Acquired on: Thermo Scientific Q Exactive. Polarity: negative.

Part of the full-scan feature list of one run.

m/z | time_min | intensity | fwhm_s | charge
583.481 | 17.21 | 4.2e5 | 4 | -
653.504 | 17.21 | 4.0e5 | 2 | -
113.993 | 17.21 | 2.6e5 | 3 | -
808.982 | 17.21 | 1.7e5 | 2 | -
203.032 | 17.21 | 1.6e5 | 3 | -
665.978 | 17.21 | 1.5e5 | 2 | -
893.951 | 17.21 | 1.3e5 | 3 | -
564.016 | 17.21 | 1.3e5 | 3 | -
735.507 | 17.21 | 4.5e5 | 6 | -
412.991 | 17.21 | 4.4e5 | 4 | -
283.961 | 17.21 | 2.6e5 | 4 | -
624.982 | 17.21 | 2.3e5 | 3 | -
764.527 | 17.21 | 1.6e5 | 4 | -
852.950 | 17.22 | 4.1e5 | 4 | -
710.971 | 17.22 | 3.9e5 | 2 | -
553.960 | 17.22 | 2.6e5 | 3 | -
135.050 | 17.22 | 1.8e5 | 6 | -
265.074 | 17.22 | 1.2e5 | 4 | -
603.973 | 17.22 | 5.9e5 | 2 | -
563.513 | 17.22 | 4.9e5 | 4 | -
759.467 | 17.22 | 4.8e5 | 2 | -
885.963 | 17.22 | 4.7e5 | 2 | -
863.005 | 17.22 | 4.6e5 | 1 | -
513.487 | 17.22 | 3.9e5 | 2 | -
800.468 | 17.22 | 3.5e5 | 7 | -
882.471 | 17.22 | 3.2e5 | 4 | -
636.993 | 17.22 | 3.2e5 | 4 | -
681.959 | 17.22 | 2.9e5 | 4 | -
659.977 | 17.22 | 2.8e5 | 5 | -
829.991 | 17.22 | 2.5e5 | 4 | -
626.943 | 17.22 | 1.7e5 | 3 | -
330.989 | 17.22 | 1.6e5 | 4 | -
759.964 | 17.22 | 1.6e5 | 10 | -
968.469 | 17.22 | 1.5e5 | 4 | -
882.970 | 17.22 | 1.3e5 | 2 | -
386.775 | 17.23 | 6.2e5 | 5 | -
698.998 | 17.23 | 5.6e5 | 5 | -
636.017 | 17.23 | 4.2e5 | 5 | -
919.980 | 17.23 | 3.8e5 | 2 | -
764.026 | 17.23 | 3.7e5 | 2 | -
706.986 | 17.23 | 3.5e5 | 3 | -
643.978 | 17.23 | 3.4e5 | 4 | -
933.027 | 17.23 | 2.5e5 | 2 | -
723.526 | 17.23 | 1.5e5 | 8 | -
101.011 | 17.23 | 1.4e5 | 3 | -
551.440 | 17.23 | 1.3e5 | 3 | -
726.982 | 17.23 | 1.3e5 | 1 | -
222.916 | 17.23 | 9.1e5 | 2 | -
610.969 | 17.23 | 8.8e5 | 25 | -
721.959 | 17.23 | 4.7e5 | 2 | -
469.358 | 17.23 | 4.3e5 | 25 | -
846.530 | 17.23 | 3.1e5 | 5 | -
424.982 | 17.23 | 1.7e5 | 2 | -
744.013 | 17.23 | 1.4e5 | 2 | -
340.989 | 17.23 | 1.4e5 | 2 | -
551.450 | 17.23 | 1.4e5 | 5 | -
92.975 | 17.24 | 3.4e5 | 8 | -
565.969 | 17.24 | 2.9e5 | 3 | -
729.976 | 17.24 | 2.8e5 | 3 | -
156.001 | 17.24 | 1.5e5 | 2 | -
794.966 | 17.24 | 1.5e5 | 5 | -
787.987 | 17.24 | 9.6e5 | 18 | -
82.003 | 17.24 | 7.2e5 | 7 | -
429.023 | 17.24 | 6.0e5 | 16 | -
747.988 | 17.24 | 4.2e5 | 2 | -
619.020 | 17.24 | 3.0e5 | 4 | -
636.463 | 17.24 | 1.6e5 | 2 | -
130.088 | 17.24 | 1.5e5 | 3 | -
554.014 | 17.25 | 6.6e5 | 23 | -
511.026 | 17.25 | 3.1e5 | 6 | -
636.042 | 17.25 | 1.4e5 | 3 | -
687.019 | 17.25 | 5.2e5 | 11 | -
141.966 | 17.25 | 4.6e5 | 39 | -
899.011 | 17.25 | 4.3e5 | 6 | -
583.982 | 17.25 | 4.1e5 | 2 | -
468.707 | 17.25 | 4.0e5 | 21 | -
602.976 | 17.25 | 3.7e5 | 4 | -
757.042 | 17.25 | 3.4e5 | 2 | -
542.480 | 17.25 | 1.5e5 | 5 | -
362.981 | 17.25 | 1.3e5 | 3 | -
695.004 | 17.26 | 3.9e5 | 2 | -
963.974 | 17.26 | 3.5e5 | 5 | -
823.010 | 17.26 | 3.3e5 | 3 | -
472.011 | 17.26 | 1.6e5 | 2 | -
858.010 | 17.27 | 5.2e5 | 4 | -
472.037 | 17.27 | 3.9e5 | 3 | -
534.994 | 17.27 | 3.6e5 | 2 | -
180.041 | 17.27 | 1.5e5 | 3 | -
981.012 | 17.27 | 4.3e5 | 2 | -
463.969 | 17.27 | 3.2e5 | 1 | -
330.999 | 17.27 | 2.9e5 | 2 | -
886.962 | 17.27 | 1.5e5 | 2 | -
945.007 | 17.28 | 3.7e5 | 7 | -
940.013 | 17.28 | 3.2e5 | 6 | -
154.062 | 17.28 | 3.1e5 | 3 | -
112.986 | 17.28 | 1.5e5 | 4 | -
125.993 | 17.28 | 1.5e5 | 3 | -
345.220 | 17.28 | 1.4e5 | 6 | -
129.092 | 17.28 | 1.3e5 | 5 | -
83.025 | 17.28 | 7.7e5 | 3 | -
